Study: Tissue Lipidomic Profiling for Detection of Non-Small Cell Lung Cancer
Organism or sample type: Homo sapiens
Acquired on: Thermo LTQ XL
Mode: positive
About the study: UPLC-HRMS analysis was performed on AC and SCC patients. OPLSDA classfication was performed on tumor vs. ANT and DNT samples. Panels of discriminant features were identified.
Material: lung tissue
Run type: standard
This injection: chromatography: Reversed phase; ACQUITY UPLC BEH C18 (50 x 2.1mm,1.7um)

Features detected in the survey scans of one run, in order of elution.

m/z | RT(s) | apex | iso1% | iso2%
279.2318 | 96 | 1.7e5 | - | -
279.0933 | 96 | 1.6e5 | - | -
113.0713 | 96 | 1.3e5 | - | -
128.0708 | 96 | 1.1e5 | - | -
121.1014 | 96 | 1.1e5 | - | -
229.2275 | 96 | 1.1e5 | - | -
135.0554 | 96 | 1.0e5 | - | -
161.0822 | 96 | 1.0e5 | - | -
340.3937 | 98 | 2.2e5 | - | -
154.0975 | 98 | 1.2e5 | - | -
383.3313 | 98 | 1.1e5 | - | -
146.0925 | 98 | 9.5e4 | - | -
135.0805 | 98 | 8.9e4 | - | -
212.1646 | 98 | 7.2e4 | - | -
320.3161 | 100 | 1.1e5 | - | -
467.1943 | 100 | 1.1e5 | - | -
474.3042 | 100 | 9.2e4 | - | -
236.1678 | 100 | 9.0e4 | - | -
324.2898 | 102 | 3.6e5 | - | -
411.0296 | 102 | 2.4e5 | - | -
230.1752 | 102 | 1.4e5 | - | -
259.0393 | 102 | 1.3e5 | - | -
190.9793 | 102 | 1.2e5 | - | -
330.2866 | 102 | 7.9e4 | - | -
350.3053 | 104 | 1.8e5 | - | -
213.1598 | 104 | 1.0e5 | - | -
458.2810 | 104 | 9.9e4 | - | -
122.0603 | 104 | 7.7e4 | - | -
198.1489 | 104 | 6.9e4 | - | -
173.0921 | 106 | 8.6e4 | - | -
166.0864 | 108 | 1.1e5 | - | -
325.1131 | 108 | 8.4e4 | - | -
246.1014 | 108 | 7.6e4 | - | -
284.2280 | 110 | 1.1e5 | - | -
150.0663 | 110 | 8.4e4 | - | -
635.4974 | 112 | 1.7e5 | - | -
306.3003 | 112 | 1.3e5 | - | -
656.2261 | 114 | 3.2e5 | - | -
445.1200 | 114 | 2.9e5 | - | -
414.4305 | 114 | 2.8e5 | - | -
